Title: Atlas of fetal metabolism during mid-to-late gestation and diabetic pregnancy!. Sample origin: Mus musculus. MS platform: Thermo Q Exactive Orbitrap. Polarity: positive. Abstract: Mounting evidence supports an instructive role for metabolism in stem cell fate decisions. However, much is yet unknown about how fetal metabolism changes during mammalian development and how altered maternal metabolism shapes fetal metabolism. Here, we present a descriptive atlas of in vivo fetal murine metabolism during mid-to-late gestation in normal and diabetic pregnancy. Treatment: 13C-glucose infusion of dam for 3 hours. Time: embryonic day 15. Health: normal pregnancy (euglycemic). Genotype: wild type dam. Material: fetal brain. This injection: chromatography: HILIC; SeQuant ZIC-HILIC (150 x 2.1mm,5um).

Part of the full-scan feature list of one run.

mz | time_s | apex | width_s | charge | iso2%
295.1130 | 398 | 2.5e4 | 13 | - | -
413.0965 | 398 | 2.3e4 | 16 | - | -
204.0775 | 398 | 2.1e4 | 16 | - | -
380.1112 | 398 | 1.7e4 | 23 | - | -
292.0351 | 398 | 1.7e4 | 13 | - | -
402.0930 | 398 | 1.6e4 | 16 | - | -
196.0731 | 398 | 1.5e4 | 13 | - | -
210.0607 | 401 | 9.4e4 | 23 | - | -
256.1650 | 401 | 9.4e4 | 60 | - | -
200.1127 | 401 | 8.1e4 | 16 | - | -
204.0977 | 401 | 7.7e4 | 26 | - | -
150.0582 | 401 | 6.4e4 | 39 | - | -
183.0433 | 401 | 5.2e4 | 29 | - | -
184.0895 | 401 | 3.6e4 | 16 | - | -
208.0450 | 401 | 3.4e4 | 38 | - | -
487.2124 | 401 | 3.4e4 | 20 | - | -
100.0760 | 401 | 2.8e4 | 48 | - | -
118.0527 | 401 | 2.3e4 | 23 | - | -
165.0755 | 401 | 2.3e4 | 13 | - | -
220.0635 | 401 | 2.2e4 | 23 | - | -
261.1550 | 401 | 2.1e4 | 13 | - | -
244.1176 | 401 | 2.1e4 | 29 | - | -
190.1185 | 401 | 2.0e4 | 16 | - | -
250.0739 | 401 | 1.6e4 | 13 | - | -
211.0882 | 404 | 1.9e5 | 20 | - | -
384.1489 | 404 | 9.8e4 | 29 | - | -
176.1279 | 404 | 9.7e4 | 20 | - | -
332.0747 | 404 | 8.4e4 | 20 | - | -
189.1063 | 404 | 7.4e4 | 20 | - | -
440.2047 | 404 | 7.3e4 | 57 | - | -
208.0781 | 404 | 6.5e4 | 20 | - | -
117.0661 | 404 | 6.2e4 | 26 | - | -
248.1123 | 404 | 5.1e4 | 26 | - | -
228.1075 | 404 | 5.1e4 | 51 | - | -
212.1391 | 404 | 4.9e4 | 16 | - | -
277.0887 | 404 | 3.8e4 | 32 | - | -
192.0653 | 404 | 3.1e4 | 19 | - | -
371.0989 | 404 | 2.3e4 | 13 | - | -
301.1424 | 404 | 2.3e4 | 13 | - | -
210.0850 | 404 | 2.3e4 | 20 | - | -
401.1758 | 404 | 2.1e4 | 23 | - | -
188.1281 | 404 | 2.1e4 | 29 | - | -
317.1536 | 404 | 2.0e4 | 26 | - | -
207.1240 | 404 | 2.0e4 | 26 | - | -
309.0412 | 404 | 2.0e4 | 13 | - | -
139.0502 | 404 | 1.8e4 | 26 | - | -
210.0970 | 404 | 1.7e4 | 20 | - | -
287.1426 | 404 | 1.5e4 | 16 | - | -
212.1777 | 407 | 2.1e5 | 16 | - | -
164.0292 | 407 | 1.3e5 | 19 | - | -
205.1181 | 407 | 1.3e5 | 22 | - | -
350.1009 | 407 | 1.0e5 | 19 | - | -
372.0829 | 407 | 7.9e4 | 19 | - | -
344.0886 | 407 | 7.9e4 | 29 | - | -
120.0843 | 407 | 6.3e4 | 19 | - | -
282.1178 | 407 | 5.3e4 | 26 | - | -
221.0420 | 407 | 4.9e4 | 23 | - | -
190.0820 | 407 | 4.7e4 | 20 | - | -
260.1713 | 407 | 4.7e4 | 22 | - | -
422.1050 | 407 | 4.4e4 | 19 | - | -
219.0973 | 407 | 4.1e4 | 22 | - | -
441.1538 | 407 | 3.7e4 | 19 | - | -
349.1392 | 407 | 3.7e4 | 13 | - | -
366.1151 | 407 | 3.4e4 | 13 | - | -
252.1074 | 407 | 3.3e4 | 16 | - | -
574.0930 | 407 | 3.0e4 | 19 | - | -
360.1393 | 407 | 2.7e4 | 23 | - | -
382.1994 | 407 | 2.6e4 | 35 | - | -
246.1333 | 407 | 2.6e4 | 32 | - | -
375.1163 | 407 | 2.2e4 | 13 | - | -
387.0184 | 407 | 2.1e4 | 13 | - | -
171.1374 | 407 | 2.1e4 | 26 | - | -
226.1076 | 407 | 1.8e4 | 20 | - | -
118.1208 | 407 | 1.6e4 | 23 | - | -
233.0628 | 410 | 1.8e5 | 19 | 1 | 20
213.0939 | 410 | 1.1e5 | 48 | - | -
193.0945 | 410 | 9.8e4 | 57 | - | -
503.2071 | 410 | 8.9e4 | 19 | - | -
174.0760 | 410 | 8.7e4 | 16 | - | -
314.0839 | 410 | 8.7e4 | 19 | - | -
396.1281 | 410 | 8.3e4 | 12 | - | -
274.0913 | 410 | 7.8e4 | 16 | - | -
302.1440 | 410 | 7.3e4 | 16 | - | -
236.0728 | 410 | 6.3e4 | 22 | - | -
213.0846 | 410 | 6.0e4 | 16 | - | -
292.1022 | 410 | 5.4e4 | 16 | - | -
146.1650 | 410 | 5.0e4 | 73 | - | -
411.1604 | 410 | 4.8e4 | 13 | - | -
102.0662 | 410 | 4.7e4 | 15 | - | -
311.1078 | 410 | 4.3e4 | 29 | - | -
209.0685 | 410 | 4.0e4 | 22 | - | -
168.0687 | 410 | 3.8e4 | 26 | - | -
323.9982 | 410 | 3.5e4 | 13 | - | -
187.1075 | 410 | 3.5e4 | 26 | - | -
228.1227 | 410 | 3.4e4 | 42 | - | -
237.0762 | 410 | 2.9e4 | 13 | - | -
138.5994 | 410 | 2.8e4 | 16 | - | -
123.0553 | 410 | 2.7e4 | 41 | - | -
487.2789 | 410 | 2.6e4 | 19 | - | -
290.1706 | 410 | 2.5e4 | 12 | - | -
249.0366 | 410 | 2.5e4 | 16 | - | -
219.0263 | 410 | 2.0e4 | 29 | - | -
200.1030 | 410 | 1.5e4 | 19 | - | -
121.0627 | 414 | 2.0e5 | 19 | - | -
212.0843 | 414 | 1.9e5 | 32 | - | -
310.1125 | 414 | 1.9e5 | 19 | - | -
358.1966 | 414 | 1.8e5 | 19 | 1 | -
181.0330 | 414 | 1.4e5 | 16 | - | -
198.0427 | 414 | 1.4e5 | 19 | - | -
332.0945 | 414 | 1.3e5 | 16 | - | -
239.1233 | 414 | 1.2e5 | 12 | - | -
312.1158 | 414 | 1.1e5 | 12 | - | -
380.1505 | 414 | 9.3e4 | 16 | - | -
429.1706 | 414 | 9.0e4 | 16 | - | -
232.0425 | 414 | 7.4e4 | 32 | - | -
212.1354 | 414 | 6.7e4 | 19 | - | -
308.0903 | 414 | 5.7e4 | 35 | - | -
212.1084 | 414 | 5.5e4 | 35 | - | -
212.1166 | 414 | 5.3e4 | 25 | - | -
208.0636 | 414 | 4.2e4 | 13 | - | -
231.0971 | 414 | 3.8e4 | 25 | - | -
250.0852 | 414 | 3.6e4 | 16 | - | -
373.2075 | 414 | 3.5e4 | 16 | - | -
245.1128 | 414 | 3.5e4 | 32 | - | -
392.1204 | 414 | 3.1e4 | 16 | - | -
423.1821 | 414 | 2.9e4 | 35 | - | -
230.0268 | 414 | 2.8e4 | 35 | - | -
502.2748 | 414 | 2.8e4 | 16 | - | -
283.2820 | 414 | 1.9e4 | 26 | - | -
279.0470 | 417 | 1.9e5 | 15 | - | -
212.0136 | 417 | 1.8e5 | 35 | - | -
188.1028 | 417 | 1.4e5 | 25 | - | -
120.0715 | 417 | 1.4e5 | 12 | - | -
212.1258 | 417 | 1.2e5 | 28 | - | -
189.0866 | 417 | 1.1e5 | 18 | - | -
223.0808 | 417 | 1.0e5 | 18 | - | -
148.0602 | 417 | 9.7e4 | 15 | - | -
401.2134 | 417 | 9.6e4 | 22 | - | -
84.0449 | 417 | 7.7e4 | 12 | - | -
266.1226 | 417 | 5.6e4 | 15 | - | -
217.0679 | 417 | 5.4e4 | 12 | - | -
102.0440 | 417 | 5.1e4 | 12 | - | -
102.0281 | 417 | 3.9e4 | 16 | - | -
385.1531 | 420 | 1.8e5 | 12 | - | -
175.0899 | 420 | 1.0e5 | 38 | - | -
250.1498 | 420 | 8.0e4 | 15 | - | -
328.1135 | 420 | 6.8e4 | 12 | - | -
158.1538 | 420 | 4.7e4 | 29 | - | -
240.1074 | 420 | 2.9e4 | 19 | - | -
361.0867 | 423 | 1.9e5 | 15 | - | -
469.1968 | 423 | 1.8e5 | 15 | - | -
184.0730 | 423 | 1.7e5 | 21 | - | -
98.9836 | 423 | 9.8e4 | 12 | - | -
114.0551 | 423 | 6.2e4 | 12 | - | -
486.2205 | 426 | 1.2e5 | 12 | - | -
86.0606 | 426 | 7.6e4 | 57 | - | -
301.1264 | 432 | 2.1e5 | 18 | - | -
263.2606 | 435 | 1.3e5 | 15 | - | -
257.0909 | 438 | 2.1e5 | 15 | - | -
507.1196 | 438 | 2.1e5 | 15 | - | -
249.1554 | 438 | 1.3e5 | 36 | - | -
115.0501 | 438 | 1.0e5 | 36 | - | -
263.0317 | 441 | 2.0e5 | 12 | - | -
628.0742 | 441 | 1.8e5 | 12 | - | -
520.0847 | 441 | 9.5e4 | 18 | - | -
110.0072 | 441 | 8.1e4 | 24 | - | -
127.0191 | 444 | 2.1e5 | 24 | - | -
272.0905 | 447 | 2.0e5 | 22 | - | -
126.0410 | 447 | 1.5e5 | 24 | - | -
647.1332 | 447 | 1.3e5 | 12 | - | -
147.0994 | 450 | 2.0e5 | 15 | - | -
91.2859 | 450 | 1.2e5 | 33 | - | -
189.1230 | 450 | 1.1e5 | 15 | - | -
508.1032 | 450 | 9.7e4 | 15 | - | -
768.1193 | 450 | 9.2e4 | 24 | - | -
334.0659 | 450 | 8.0e4 | 21 | - | -
92.0169 | 450 | 5.8e4 | 15 | - | -
177.0389 | 453 | 1.2e5 | 24 | - | -
149.0231 | 453 | 1.1e5 | 18 | - | -
295.1518 | 453 | 1.0e5 | 15 | - | -
112.0229 | 453 | 9.3e4 | 15 | - | -
358.1633 | 456 | 1.6e5 | 18 | - | -
192.0497 | 456 | 1.4e5 | 21 | - | -
149.1314 | 456 | 1.1e5 | 12 | - | -
367.1493 | 456 | 9.0e4 | 15 | - | -
171.0763 | 456 | 8.7e4 | 18 | - | -
194.1175 | 456 | 8.4e4 | 24 | - | -
542.0672 | 456 | 6.9e4 | 15 | - | -
161.1281 | 459 | 1.1e5 | 15 | - | -
106.0489 | 459 | 1.0e5 | 21 | - | -
220.0811 | 459 | 6.9e4 | 12 | - | -
323.1442 | 459 | 6.4e4 | 12 | - | -
683.1335 | 462 | 1.4e5 | 12 | - | -
250.1392 | 462 | 9.7e4 | 12 | - | -
558.1190 | 462 | 6.8e4 | 15 | - | -
172.1161 | 462 | 6.7e4 | 12 | - | -
169.0579 | 462 | 5.4e4 | 12 | - | -
152.0729 | 465 | 1.5e5 | 9 | - | -
361.1820 | 465 | 1.3e5 | 18 | - | -
308.0719 | 465 | 1.2e5 | 15 | - | -
309.1285 | 465 | 8.6e4 | 15 | - | -
273.0743 | 465 | 8.4e4 | 12 | - | -
308.0299 | 465 | 7.1e4 | 12 | - | -
266.1228 | 465 | 6.8e4 | 12 | - | -
207.1338 | 468 | 2.0e5 | 15 | - | -
104.0852 | 468 | 1.9e5 | 18 | - | -
104.0757 | 468 | 1.5e5 | 12 | - | -
104.0560 | 468 | 1.3e5 | 18 | - | -
293.1337 | 468 | 1.2e5 | 15 | - | -
98.9826 | 468 | 9.0e4 | 34 | - | -
179.0482 | 468 | 8.7e4 | 18 | - | -
342.2013 | 468 | 7.8e4 | 18 | - | -
214.0989 | 468 | 7.0e4 | 18 | - | -
105.0622 | 468 | 6.1e4 | 12 | - | -
76.0214 | 468 | 5.5e4 | 18 | - | -
212.0602 | 468 | 4.1e4 | 12 | - | -
523.1459 | 471 | 1.1e5 | 15 | - | -
104.0643 | 471 | 9.9e4 | 21 | - | -
308.1478 | 471 | 9.3e4 | 18 | - | -
104.0781 | 471 | 7.7e4 | 21 | - | -
89.0705 | 471 | 6.3e4 | 15 | - | -
798.2377 | 471 | 5.6e4 | 15 | - | -
71.0718 | 471 | 4.1e4 | 31 | - | -
76.0203 | 471 | 3.4e4 | 15 | - | -
315.1422 | 474 | 1.8e5 | 24 | - | -
288.0742 | 474 | 1.3e5 | 30 | - | -
198.0523 | 474 | 1.1e5 | 15 | - | -
519.1777 | 474 | 7.7e4 | 18 | - | -
294.0941 | 474 | 5.4e4 | 21 | - | -
128.0705 | 474 | 4.1e4 | 40 | - | -
287.1360 | 477 | 2.0e5 | 18 | - | -
513.1381 | 477 | 1.3e5 | 31 | - | -
230.1397 | 477 | 5.7e4 | 233 | - | -
297.1471 | 477 | 4.8e4 | 18 | - | -
148.0420 | 480 | 2.1e5 | 31 | - | -
79.0217 | 480 | 1.6e5 | 145 | - | -
149.0574 | 480 | 1.3e5 | 21 | - | -
149.0441 | 480 | 8.7e4 | 27 | - | -
150.0468 | 480 | 8.4e4 | 24 | - | -
86.0515 | 480 | 7.2e4 | 21 | - | -
103.0586 | 480 | 5.7e4 | 31 | - | -
153.0770 | 483 | 2.1e5 | 21 | - | -
86.0962 | 483 | 1.3e5 | 24 | - | -
80.9733 | 483 | 1.2e5 | 18 | - | -
91.7838 | 483 | 8.3e4 | 18 | - | -
104.0622 | 483 | 7.0e4 | 37 | - | -
674.2203 | 483 | 6.8e4 | 18 | - | -
98.9816 | 483 | 6.1e4 | 21 | - | -
119.0897 | 483 | 5.9e4 | 242 | - | -
367.0645 | 486 | 2.1e5 | 28 | - | -
168.0435 | 486 | 2.0e5 | 19 | - | -
148.0121 | 486 | 2.0e5 | 31 | - | -
353.1079 | 486 | 1.1e5 | 19 | - | -
156.0417 | 486 | 9.8e4 | 27 | - | -
164.0915 | 486 | 8.6e4 | 25 | - | -
149.0150 | 486 | 8.1e4 | 31 | - | -
150.0177 | 486 | 7.1e4 | 31 | - | -
301.1266 | 490 | 1.4e5 | 13 | - | -
336.1396 | 490 | 1.4e5 | 19 | - | -
263.0493 | 490 | 1.1e5 | 49 | - | -
297.5877 | 490 | 1.1e5 | 19 | - | -
282.2787 | 490 | 8.1e4 | 215 | - | -
421.1107 | 490 | 5.8e4 | 18 | - | -
116.0708 | 493 | 1.6e5 | 68 | - | -
222.0287 | 493 | 1.6e5 | 28 | - | -
246.0790 | 493 | 1.3e5 | 37 | - | -
359.1206 | 493 | 1.2e5 | 12 | - | -
88.0398 | 493 | 1.0e5 | 25 | - | -
198.0845 | 493 | 6.9e4 | 12 | - | -
113.0712 | 493 | 4.4e4 | 25 | - | -
198.0368 | 496 | 1.9e5 | 22 | - | -
175.9931 | 496 | 1.4e5 | 15 | - | -
137.0547 | 496 | 1.3e5 | 22 | - | -
176.0807 | 496 | 1.1e5 | 18 | - | -
116.0344 | 496 | 1.0e5 | 22 | - | -
485.1288 | 496 | 6.0e4 | 18 | - | -
359.1472 | 496 | 6.0e4 | 22 | - | -
279.1182 | 496 | 5.1e4 | 19 | - | -
136.0215 | 496 | 4.8e4 | 322 | - | -
162.0213 | 496 | 4.0e4 | 12 | - | -
428.1784 | 499 | 1.2e5 | 15 | - | -
360.1493 | 499 | 7.8e4 | 28 | - | -
212.1034 | 499 | 7.7e4 | 88 | - | -
238.0919 | 499 | 7.2e4 | 25 | - | -
134.0811 | 499 | 6.1e4 | 22 | - | -
134.0035 | 499 | 5.1e4 | 12 | - | -
320.0736 | 499 | 4.4e4 | 12 | - | -
328.1242 | 499 | 4.2e4 | 12 | - | -
106.0865 | 499 | 2.3e4 | 299 | - | -
93.0654 | 499 | 2.2e4 | 69 | - | -
195.0028 | 502 | 2.0e5 | 16 | - | -
302.0630 | 502 | 1.6e5 | 22 | - | -
511.0959 | 502 | 1.5e5 | 15 | - | -
306.0578 | 502 | 1.4e5 | 16 | - | -
264.0471 | 502 | 9.8e4 | 49 | - | -
275.0520 | 502 | 9.3e4 | 19 | - | -
88.1125 | 502 | 9.3e4 | 16 | - | -
198.0128 | 502 | 5.6e4 | 12 | - | -
187.0188 | 502 | 5.3e4 | 22 | - | -
560.0777 | 502 | 4.8e4 | 12 | - | -
271.1034 | 502 | 4.6e4 | 19 | - | -
146.9802 | 502 | 3.7e4 | 236 | - | -
284.0524 | 502 | 2.7e4 | 12 | - | -
282.1178 | 505 | 1.4e5 | 19 | - | -
431.0720 | 505 | 1.2e5 | 16 | - | -
359.0961 | 505 | 1.1e5 | 19 | - | -
193.0576 | 505 | 1.0e5 | 19 | - | -
112.0508 | 505 | 1.0e5 | 19 | - | -
400.2435 | 505 | 7.7e4 | 352 | - | -
164.0553 | 505 | 6.8e4 | 22 | - | -
345.0338 | 505 | 6.1e4 | 12 | - | -
310.1123 | 505 | 5.1e4 | 16 | - | -
248.0528 | 505 | 4.7e4 | 13 | - | -
308.0650 | 505 | 4.5e4 | 12 | - | -
125.0710 | 505 | 3.2e4 | 176 | - | -
306.0749 | 505 | 2.5e4 | 22 | - | -
132.0935 | 505 | 1.7e4 | 16 | - | -
190.1072 | 508 | 2.0e5 | 308 | 1 | -
212.1752 | 508 | 1.5e5 | 37 | - | -
172.0717 | 508 | 1.1e5 | 22 | - | -
152.0471 | 508 | 8.6e4 | 845 | - | -
600.0496 | 508 | 5.5e4 | 13 | - | -
508.1083 | 508 | 4.4e4 | 16 | - | -
160.0967 | 508 | 2.8e4 | 318 | - | -
212.1179 | 508 | 2.6e4 | 19 | - | -
791.1520 | 508 | 2.5e4 | 13 | - | -
247.0922 | 508 | 2.2e4 | 19 | - | -
129.0659 | 508 | 1.7e4 | 63 | - | -
395.1084 | 511 | 1.8e5 | 19 | - | -
205.0816 | 511 | 1.4e5 | 19 | - | -
342.0688 | 511 | 9.7e4 | 16 | - | -
384.0557 | 511 | 7.9e4 | 16 | - | -
234.0246 | 511 | 7.3e4 | 16 | - | -
340.0271 | 511 | 6.2e4 | 25 | - | -
212.0540 | 511 | 4.5e4 | 38 | - | -
332.1557 | 511 | 4.1e4 | 16 | - | -
216.0139 | 511 | 3.6e4 | 13 | - | -
506.0132 | 511 | 3.5e4 | 19 | - | -
280.1022 | 511 | 2.4e4 | 16 | - | -
311.0991 | 511 | 1.5e4 | 16 | - | -
110.0272 | 511 | 1.4e4 | 22 | - | -
639.0715 | 515 | 1.9e5 | 13 | - | -
423.1299 | 515 | 1.8e5 | 13 | - | -
423.0781 | 515 | 1.5e5 | 13 | - | -
450.0178 | 515 | 1.4e5 | 16 | - | -
79.0218 | 515 | 1.4e5 | 239 | - | -
819.1230 | 515 | 1.0e5 | 16 | - | -
180.0866 | 515 | 1.0e5 | 19 | - | -
611.0993 | 515 | 1.0e5 | 19 | 1 | 26
630.0700 | 515 | 8.9e4 | 16 | 1 | -
213.0939 | 515 | 8.5e4 | 47 | - | -
855.0647 | 515 | 8.4e4 | 13 | 1 | -
260.0527 | 515 | 7.1e4 | 19 | - | -
491.0316 | 515 | 7.1e4 | 22 | 1 | -
639.1231 | 515 | 6.4e4 | 22 | - | -
279.6855 | 515 | 6.2e4 | 25 | 2 | -
519.1259 | 515 | 6.0e4 | 16 | - | -
290.0197 | 515 | 6.0e4 | 16 | - | -
213.0399 | 515 | 5.2e4 | 19 | - | -
138.0549 | 515 | 4.7e4 | 19 | - | -
168.0288 | 515 | 4.4e4 | 16 | - | -
422.0351 | 515 | 4.4e4 | 19 | - | -
614.1081 | 515 | 3.5e4 | 19 | - | -
432.0493 | 515 | 3.3e4 | 16 | - | -
433.0525 | 515 | 3.1e4 | 16 | - | -
442.1844 | 515 | 3.1e4 | 16 | - | -
154.0441 | 515 | 2.9e4 | 716 | - | -
196.0803 | 515 | 2.5e4 | 157 | - | -
288.1183 | 515 | 2.3e4 | 19 | - | -
142.0862 | 515 | 2.2e4 | 322 | - | -
168.0653 | 515 | 2.0e4 | 28 | - | -
143.0814 | 515 | 1.9e4 | 464 | - | -
115.0698 | 515 | 1.7e4 | 22 | - | -
212.1257 | 518 | 1.4e5 | 19 | - | -
146.0269 | 518 | 1.3e5 | 19 | - | -
615.1532 | 518 | 9.8e4 | 16 | 1 | -
348.0694 | 518 | 7.3e4 | 28 | - | -
212.0748 | 518 | 5.6e4 | 22 | - | -
109.0763 | 518 | 4.5e4 | 25 | - | -
255.0639 | 518 | 4.4e4 | 16 | - | -
212.1345 | 518 | 4.0e4 | 44 | - | -
175.0823 | 518 | 4.0e4 | 19 | - | -
780.0948 | 518 | 3.5e4 | 16 | - | -
228.1956 | 518 | 2.7e4 | 438 | - | -
308.1471 | 518 | 2.2e4 | 53 | - | -
520.1809 | 518 | 2.2e4 | 38 | - | -
401.2470 | 518 | 1.9e4 | 143 | - | -
468.0151 | 518 | 1.8e4 | 13 | - | -
165.1133 | 518 | 1.8e4 | 143 | - | -
150.1206 | 518 | 1.5e4 | 16 | - | -
749.1063 | 521 | 1.6e5 | 13 | 1 | -
212.1084 | 521 | 4.5e4 | 146 | - | -
156.1291 | 521 | 4.4e4 | 56 | - | -
591.0381 | 521 | 3.7e4 | 13 | - | -
347.1667 | 521 | 3.1e4 | 22 | - | -
308.2320 | 521 | 2.9e4 | 28 | - | -
263.1062 | 521 | 2.7e4 | 31 | - | -
272.0873 | 521 | 1.9e4 | 16 | - | -
423.1821 | 521 | 1.8e4 | 38 | - | -
262.0684 | 521 | 1.7e4 | 13 | - | -
